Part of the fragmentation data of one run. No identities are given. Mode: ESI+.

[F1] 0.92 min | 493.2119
#peak_mz, intensity
493.2111, 0.29
451.1654, 0.46
433.1549, 0.10
432.8868, 1.00
395.1057, 0.20
387.1945, 0.13
377.0956, 0.13
339.0482, 0.04
331.1341, 0.19
322.9151, 0.10
321.0343, 0.03
320.9179, 0.13
318.9236, 0.02
275.0682, 0.03
210.9528, 0.16
208.9534, 0.11
175.0156, 0.06
98.9853, 0.13

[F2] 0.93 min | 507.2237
#peak_mz, intensity
451.1835, 0.09
451.1617, 1.00
405.9589, 0.18
397.0442, 0.09
395.1183, 0.22
395.0945, 0.13
331.1319, 0.58
187.0975, 0.06
117.0121, 0.05

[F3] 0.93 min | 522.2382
#peak_mz, intensity
505.2068, 0.05
466.1843, 0.06
449.1853, 0.02
449.1508, 1.00
393.1263, 0.03
393.0901, 0.30
337.0263, 0.06
319.9250, 0.04
260.9911, 0.14
195.0395, 0.04

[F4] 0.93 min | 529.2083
#peak_mz, intensity
529.2128, 0.39
473.1459, 1.00
409.1743, 0.29
358.8640, 0.04
324.9119, 0.04
322.9188, 0.10
320.9193, 0.04
266.8530, 0.03
264.8639, 0.04
212.9442, 0.02
210.9546, 0.06
210.9216, 0.03
168.9991, 0.04
98.9847, 0.05
93.0129, 0.02

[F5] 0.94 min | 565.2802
#peak_mz, intensity
565.2806, 0.74
509.2202, 0.13
371.0541, 1.00
353.0453, 0.03
329.0089, 0.18
310.9940, 0.07
272.2605, 0.12
268.9480, 0.03
195.0355, 0.34
116.9694, 0.05
59.0631, 0.07

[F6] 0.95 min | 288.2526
#peak_mz, intensity
288.2508, 1.00
271.2251, 0.03
271.1438, 0.03
270.2484, 0.03
253.2210, 0.03
235.2085, 0.03
229.1014, 0.02
227.2005, 0.21
212.2384, 0.05
211.2057, 0.02
191.1775, 0.02
153.1290, 0.03
135.1180, 0.02
106.0885, 0.18
88.0786, 0.09
70.0680, 0.02
58.0737, 0.04
57.0726, 0.04

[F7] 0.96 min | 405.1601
#peak_mz, intensity
405.1591, 0.73
349.1218, 0.09
349.0969, 1.00
293.0328, 0.35
195.0401, 0.16
175.0133, 0.10
119.0245, 0.06
55.0577, 0.05

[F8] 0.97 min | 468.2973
#peak_mz, intensity
451.3460, 0.08
451.1646, 0.65
450.3120, 0.06
433.1647, 0.04
432.3627, 0.03
414.3607, 0.03
395.1279, 0.05
395.1046, 0.25
387.1948, 0.08
377.0875, 0.07
331.1315, 0.16
274.2660, 1.00
273.2855, 0.04
273.2632, 0.54
272.2589, 0.39
254.2497, 0.08
184.0740, 0.30
100.0771, 0.05

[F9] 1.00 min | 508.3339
#peak_mz, intensity
508.3404, 0.29
491.3808, 0.03
452.1728, 0.04
272.2582, 1.00
254.2430, 0.05
237.0837, 0.04
219.1407, 0.02
195.0353, 0.13
100.0778, 0.07

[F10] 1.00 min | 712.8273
#peak_mz, intensity
712.8266, 1.00
710.5747, 0.01
602.8878, 0.01
602.8544, 0.02
600.8585, 0.01
430.9024, 0.01
430.8806, 0.01
394.9108, 0.13
392.9143, 0.13
320.9158, 0.01
318.9245, 0.01
284.9430, 0.08
282.9460, 0.13
208.9530, 0.01
174.9733, 0.03
172.9764, 0.23
136.9995, 0.02

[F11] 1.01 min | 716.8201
#peak_mz, intensity
716.8215, 1.00
714.6503, 0.01
606.8642, 0.01
604.8784, 0.01
604.8570, 0.02
398.9043, 0.04
396.9074, 0.14
394.9135, 0.08
392.9216, 0.02
322.9216, 0.01
320.9288, 0.01
286.9431, 0.04
284.9432, 0.10
282.9460, 0.05
195.0361, 0.01
174.9743, 0.09
172.9762, 0.17
137.0013, 0.02

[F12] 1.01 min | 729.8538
#peak_mz, intensity
729.8532, 0.13
712.8278, 1.00
602.8578, 0.02
394.9141, 0.12
392.9136, 0.09
284.9432, 0.04
282.9455, 0.11
174.9738, 0.02
172.9763, 0.13

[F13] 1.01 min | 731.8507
#peak_mz, intensity
731.8513, 0.15
714.8257, 1.00
396.9084, 0.05
394.9100, 0.15
392.9149, 0.04
284.9433, 0.08
282.9465, 0.07
174.9737, 0.04
172.9763, 0.13

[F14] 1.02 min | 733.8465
#peak_mz, intensity
733.8458, 0.20
716.8206, 1.00
398.9048, 0.02
396.9105, 0.09
394.9130, 0.09
286.9400, 0.04
284.9425, 0.09
282.9460, 0.03
174.9739, 0.06
172.9768, 0.11

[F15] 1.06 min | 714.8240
#peak_mz, intensity
714.8225, 1.00
712.5612, 0.01
604.8549, 0.02
602.8616, 0.01
430.8899, 0.01
396.9090, 0.07
394.9121, 0.13
392.9150, 0.04
320.9214, 0.02
286.9394, 0.02
284.9431, 0.10
282.9456, 0.08
210.9514, 0.01
208.9532, 0.01
195.0343, 0.01
174.9737, 0.07
172.9765, 0.22
137.0006, 0.02

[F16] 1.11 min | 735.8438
#peak_mz, intensity
718.8186, 1.00
398.9061, 0.06
396.9082, 0.10
394.9105, 0.02
286.9394, 0.05
284.9420, 0.08
174.9731, 0.07
172.9760, 0.10

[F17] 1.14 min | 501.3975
#peak_mz, intensity
501.3973, 1.00
499.7986, 0.13
483.3877, 0.13
465.3762, 0.22
447.3655, 0.12
69.0742, 0.07

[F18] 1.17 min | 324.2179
#peak_mz, intensity
324.2153, 1.00
306.2609, 0.09
282.1468, 0.17
279.1589, 0.99
223.1377, 0.23
223.1060, 0.23
195.0365, 0.49
155.0860, 0.19
149.0263, 0.91
57.0706, 0.04

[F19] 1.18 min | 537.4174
#peak_mz, intensity
537.4194, 1.00
519.4468, 0.05
519.4092, 0.58
502.3883, 0.28
501.3920, 0.28
477.3242, 0.14
365.3052, 0.08
327.2794, 0.11
282.0378, 0.07
259.0711, 0.20
205.1644, 0.09
195.0311, 0.12
137.1405, 0.05
117.0756, 0.07
95.0890, 0.04

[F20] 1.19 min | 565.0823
#peak_mz, intensity
565.0782, 0.05
371.0536, 1.00
370.9337, 0.02
353.0428, 0.05
329.0069, 0.14
310.9918, 0.03
268.9493, 0.03
195.0357, 0.22
116.9682, 0.02

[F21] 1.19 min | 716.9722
#peak_mz, intensity
716.9693, 1.00
172.9811, 0.07
59.0835, 0.04
59.0642, 0.25

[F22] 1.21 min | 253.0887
#peak_mz, intensity
253.0926, 0.09
211.1116, 0.03
195.0361, 1.00
152.9891, 0.05
134.9802, 0.10
116.9685, 0.91
114.9523, 0.04
88.9375, 0.03
59.0636, 0.53

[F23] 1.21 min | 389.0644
#peak_mz, intensity
389.0630, 0.04
371.0534, 0.18
195.0363, 1.00
152.9885, 0.02
134.9785, 0.04
116.9686, 0.35

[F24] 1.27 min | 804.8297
#peak_mz, intensity
804.8317, 1.00
694.8751, 0.01
486.9161, 0.06
484.9200, 0.04
450.9366, 0.01
448.9435, 0.01
394.9124, 0.10
392.9149, 0.09
376.9485, 0.01
374.9490, 0.02
320.9248, 0.01
318.9206, 0.01
284.9435, 0.04
282.9454, 0.11
208.9507, 0.01
174.9739, 0.01
172.9759, 0.10
137.0000, 0.01

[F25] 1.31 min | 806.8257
#peak_mz, intensity
806.8290, 1.00
804.2783, 0.01
696.8637, 0.01
694.8551, 0.01
488.9108, 0.03
486.9160, 0.05
484.9157, 0.01
450.9352, 0.01
396.9070, 0.04
394.9100, 0.11
392.9158, 0.05
376.9456, 0.01
374.9490, 0.01
286.9400, 0.01
284.9436, 0.07
282.9447, 0.08
174.9732, 0.02
172.9761, 0.10

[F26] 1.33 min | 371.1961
#peak_mz, intensity
371.1993, 1.00
355.0667, 0.05
353.0396, 0.15
329.0904, 0.13
329.0256, 0.02
329.0063, 0.12
311.0160, 0.05
268.9528, 0.05
266.9996, 0.05
250.9678, 0.04
215.0835, 0.09
211.0520, 0.02
195.0361, 0.57
184.8547, 0.05
159.0226, 0.21
134.9790, 0.06
116.9686, 0.28
101.0639, 0.05

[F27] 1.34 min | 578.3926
#peak_mz, intensity
578.3909, 0.10
561.2737, 0.04
520.3395, 1.00
502.3298, 0.04
451.1639, 0.03
184.0737, 0.13
104.1081, 0.03

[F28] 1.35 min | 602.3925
#peak_mz, intensity
602.3914, 0.07
544.3384, 1.00
526.3340, 0.06
184.0735, 0.12
104.1089, 0.04

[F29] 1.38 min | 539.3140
#peak_mz, intensity
539.3141, 1.00
537.6038, 0.04
521.4197, 0.03
520.3381, 0.02
509.7756, 0.05
502.3299, 0.12
502.2657, 0.03
499.2152, 0.03
455.1871, 0.11
371.0793, 0.02
337.2719, 0.02
319.1961, 0.07
240.1056, 0.02
184.0725, 0.15
162.9457, 0.02
125.0012, 0.03
104.1075, 0.11
86.0980, 0.02

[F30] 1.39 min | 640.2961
#peak_mz, intensity
640.2913, 1.00
622.2281, 0.02
596.1866, 0.03
594.1163, 0.03
580.2570, 0.04
580.1711, 0.07
558.2891, 0.02
543.3188, 0.02
542.3251, 0.07
537.1894, 0.42
530.2486, 0.03
524.2455, 0.06
524.1042, 0.04
481.1607, 0.02
465.1725, 0.02
272.2625, 0.04
262.0852, 0.09
203.0078, 0.03

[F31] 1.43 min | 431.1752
#peak_mz, intensity
431.1751, 1.00
375.1116, 0.15
335.1763, 0.04
319.0497, 0.09
297.1213, 0.01
279.1143, 0.04
271.2059, 0.03
243.1744, 0.02
243.0183, 0.04
237.0822, 0.35
223.0531, 0.09
215.1435, 0.02
195.0362, 0.25
161.0360, 0.01
147.1169, 0.02
134.9789, 0.01
116.9685, 0.07
98.9850, 0.01

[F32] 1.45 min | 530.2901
#peak_mz, intensity
530.2977, 1.00
479.1831, 0.04
471.2500, 0.17
389.2680, 0.60
388.0403, 0.01
317.2684, 0.02
281.2491, 0.04
269.2285, 0.02
203.1773, 0.04
161.1333, 0.01
157.0543, 0.02
133.1019, 0.03
131.0832, 0.01
104.1090, 0.03
103.0390, 0.02

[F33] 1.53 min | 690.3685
#peak_mz, intensity
690.3682, 0.17
496.3395, 1.00
494.7724, 0.03
478.3277, 0.05
184.0737, 0.19

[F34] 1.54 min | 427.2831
#peak_mz, intensity
427.2802, 1.00
409.2758, 0.07
383.1386, 0.06
326.1975, 0.08
267.1647, 0.14
253.1960, 0.60
233.1461, 0.03
232.9962, 0.10
217.0202, 0.03
187.1538, 0.06
157.1138, 0.03
157.1006, 0.07
147.1209, 0.10
133.1082, 0.02
133.0983, 0.11
109.0973, 0.02
95.0880, 0.03
59.0662, 0.12

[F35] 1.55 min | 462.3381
#peak_mz, intensity
445.3360, 0.40
445.3252, 0.16
443.9979, 0.10
427.3285, 0.47
427.3063, 1.00
409.3344, 0.18
401.2664, 0.09
391.3063, 0.09
365.1629, 0.09
327.2747, 0.12
299.2540, 0.12
233.9911, 0.17
223.1711, 0.33
221.1551, 0.13
207.0343, 0.13
195.0372, 0.14
187.1693, 0.12
149.1330, 0.08

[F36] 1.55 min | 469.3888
#peak_mz, intensity
469.3882, 1.00
451.3780, 0.16
433.3672, 0.97
415.3559, 0.87
405.3741, 0.11
397.3482, 0.10
391.3606, 0.05
369.3475, 0.04
367.3539, 0.23
349.3445, 0.07
317.2909, 0.04
309.2436, 0.09
291.2323, 0.21
247.2467, 0.04
189.1656, 0.04
153.1268, 0.04
121.1006, 0.04
85.0307, 0.04

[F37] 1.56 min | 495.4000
#peak_mz, intensity
495.3993, 0.02
478.3301, 0.03
301.2936, 1.00
300.2907, 0.33
184.0729, 0.04
100.0771, 0.02

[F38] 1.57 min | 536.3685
#peak_mz, intensity
536.3641, 0.17
519.4011, 0.13
518.4099, 0.08
503.1142, 0.02
501.3921, 0.27
480.2896, 0.10
480.2649, 0.10
478.1942, 0.15
477.2471, 0.20
477.2169, 0.50
476.2145, 0.05
300.2902, 1.00
281.0643, 0.06
237.0783, 0.07
133.1054, 0.05
105.1134, 0.05
104.1072, 0.23
100.0752, 0.03

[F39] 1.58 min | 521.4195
#peak_mz, intensity
521.4232, 1.00
519.7828, 0.06
503.4115, 0.44
503.3391, 0.16
485.4234, 0.04
467.3960, 0.11
462.2554, 0.13
461.3465, 0.06
461.2521, 0.08
379.2798, 0.08
375.3669, 0.04
249.2235, 0.04
223.1692, 0.05
184.0729, 0.32
179.1517, 0.04
105.1170, 0.07
104.1086, 0.07
86.1017, 0.06

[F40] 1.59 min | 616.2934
#peak_mz, intensity
616.2896, 1.00
556.2499, 0.03
534.2835, 0.20
520.2878, 0.06
518.3199, 0.06
513.1904, 0.43
513.1667, 0.06
500.2514, 0.07
459.2417, 0.04
304.0262, 0.09
262.0790, 0.05
206.0541, 0.03
203.0080, 0.07

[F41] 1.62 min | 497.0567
#peak_mz, intensity
494.7740, 0.04
479.3322, 0.13
478.3285, 0.43
419.2592, 0.04
314.2805, 0.03
313.2738, 0.08
258.1131, 0.06
185.0769, 0.05
184.0739, 1.00
166.0646, 0.06
125.0004, 0.10
104.1091, 0.24
86.0981, 0.07

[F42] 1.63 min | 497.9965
#peak_mz, intensity
480.3390, 0.07
479.3344, 0.66
314.2858, 0.06
185.0766, 0.33
184.0952, 0.04
184.0728, 1.00
166.0689, 0.03
125.0007, 0.09
105.1109, 0.10
104.1083, 0.20
86.1005, 0.08

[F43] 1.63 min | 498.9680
#peak_mz, intensity
496.7982, 0.08
480.3425, 0.46
186.0778, 0.26
185.0758, 0.35
184.0751, 1.00
125.0012, 0.17
105.1104, 0.06
104.1059, 0.20

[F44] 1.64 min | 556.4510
#peak_mz, intensity
539.4282, 0.29
526.3038, 0.22
521.4198, 0.62
503.4070, 0.11
498.3444, 1.00
497.3468, 0.13
480.3514, 0.03
467.3937, 0.08
415.2859, 0.07
405.3824, 0.04
391.3585, 0.09
375.3632, 0.05
239.1644, 0.04
223.1672, 0.03
186.0774, 0.05
185.0760, 0.06
184.0728, 0.10
104.1088, 0.08

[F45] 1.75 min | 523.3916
#peak_mz, intensity
521.7075, 0.06
505.3488, 0.41
446.2735, 0.02
340.2927, 0.05
339.2904, 0.02
258.1103, 0.02
185.0773, 0.30
184.0740, 1.00
166.0637, 0.03
125.0010, 0.07
105.1122, 0.05
104.1083, 0.24
86.0986, 0.03

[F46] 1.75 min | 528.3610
#peak_mz, intensity
528.3651, 1.00
504.3405, 0.03
498.7850, 0.03
487.3122, 0.03
487.2029, 0.03
469.2914, 0.47
431.1843, 0.01
427.0105, 0.02
425.2670, 0.05
387.2935, 0.03
345.2987, 0.01
339.2894, 0.05
334.2348, 0.01
184.0726, 0.04
161.0202, 0.03
125.0015, 0.01
104.1086, 0.10
86.0962, 0.01

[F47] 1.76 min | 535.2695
#peak_mz, intensity
535.2702, 1.00
504.3598, 0.01
475.2051, 0.02
474.9899, 0.01
435.1667, 0.01
379.1178, 0.01
339.2512, 0.01
117.0918, 0.01
116.9674, 0.01
104.1079, 0.01
59.0909, 0.02
59.0641, 0.23

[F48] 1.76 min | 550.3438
#peak_mz, intensity
550.3484, 1.00
548.6462, 0.02
491.2340, 0.09
435.1733, 0.05
229.0039, 0.03
184.0733, 0.58
125.0005, 0.02
104.1103, 0.02
59.0643, 0.06

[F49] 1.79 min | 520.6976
#peak_mz, intensity
502.3344, 0.28
467.3840, 0.13
370.2845, 0.18
184.0737, 1.00
124.9985, 0.10
104.1076, 0.16

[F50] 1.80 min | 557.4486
#peak_mz, intensity
557.4562, 1.00
540.4332, 0.04
539.4472, 0.07
522.4228, 0.33
504.4160, 0.37
497.1888, 0.26
449.3551, 0.16
195.0330, 0.08

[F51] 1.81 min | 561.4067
#peak_mz, intensity
561.4130, 1.00
543.3974, 0.01
525.3858, 0.01
505.2778, 0.08
502.2401, 0.30
501.2316, 0.04
501.1798, 0.07
446.2042, 0.03
367.2682, 0.02
366.2591, 0.01
355.0551, 0.01
339.2477, 0.01
319.2021, 0.01
281.1744, 0.04
113.0948, 0.01
105.1153, 0.02
104.1061, 0.05
86.0947, 0.02

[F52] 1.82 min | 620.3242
#peak_mz, intensity
620.3215, 1.00
585.3395, 0.01
560.2940, 0.14
560.1978, 0.01
504.2752, 0.09
501.2411, 0.01
501.2245, 0.01
457.2020, 0.07
445.2083, 0.01
445.1921, 0.03
441.2136, 0.01
426.3529, 0.01
321.2103, 0.03
296.0567, 0.02
236.9759, 0.01
184.0735, 0.06
162.9458, 0.02
104.1071, 0.04

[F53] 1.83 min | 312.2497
#peak_mz, intensity
295.2303, 0.09
294.2458, 0.02
277.1981, 0.04
252.0105, 0.08
226.1699, 0.06
195.0359, 0.07
127.0846, 0.04
121.1019, 0.03
118.0863, 1.00
116.9667, 0.06
116.0335, 0.29
84.0844, 0.05
57.0718, 0.04

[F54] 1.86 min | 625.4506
#peak_mz, intensity
625.4540, 1.00
623.4377, 0.07
589.4503, 0.02
584.2562, 0.02
528.3246, 0.03
431.3121, 0.05
431.2589, 0.02
431.1798, 0.02
345.2022, 0.02
343.1986, 0.04
303.2129, 0.02
237.0811, 0.03
232.9865, 0.06
195.0373, 0.02
185.0782, 0.08
184.0941, 0.04
184.0730, 0.30
104.1079, 0.16

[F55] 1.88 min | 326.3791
#peak_mz, intensity
326.3786, 1.00
192.9829, 0.01
186.2210, 0.09
184.2032, 0.01
183.1097, 0.02
183.0086, 0.01
127.0898, 0.01
115.0850, 0.01
102.0935, 0.03
88.0760, 0.01

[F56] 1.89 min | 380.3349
#peak_mz, intensity
380.3401, 0.13
363.3124, 0.45
338.2104, 0.05
337.2010, 0.03
322.1945, 0.03
320.1988, 1.00
319.1936, 0.16
251.0477, 0.18
195.1214, 0.09
150.0280, 0.03
149.0236, 0.03
133.0868, 0.06
89.0624, 0.05
85.1043, 0.02

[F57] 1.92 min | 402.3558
#peak_mz, intensity
402.3566, 0.76
320.1998, 0.21
319.1975, 0.06
283.2639, 1.00

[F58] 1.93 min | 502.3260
#peak_mz, intensity
502.3233, 1.00
485.2789, 0.10
459.2553, 0.04
443.2758, 0.07
443.2502, 0.49
308.2650, 0.11
268.2685, 0.09
217.0172, 0.60
104.1077, 0.11

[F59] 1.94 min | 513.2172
#peak_mz, intensity
513.2206, 0.75
495.3647, 0.02
457.1512, 1.00
455.6989, 0.04
393.1786, 0.03
319.1940, 0.14
232.9830, 0.13
148.8909, 0.03

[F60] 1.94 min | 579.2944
#peak_mz, intensity
579.2971, 1.00
561.3568, 0.08
523.0878, 0.05
519.2366, 0.27
458.2160, 0.10
399.1494, 0.04
391.0132, 0.15
229.0030, 0.07
217.0153, 0.05
59.0756, 0.05
59.0658, 0.08

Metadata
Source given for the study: Homo sapiens/Rattus norvegicus
Method: QTOF positive mode
Dataset: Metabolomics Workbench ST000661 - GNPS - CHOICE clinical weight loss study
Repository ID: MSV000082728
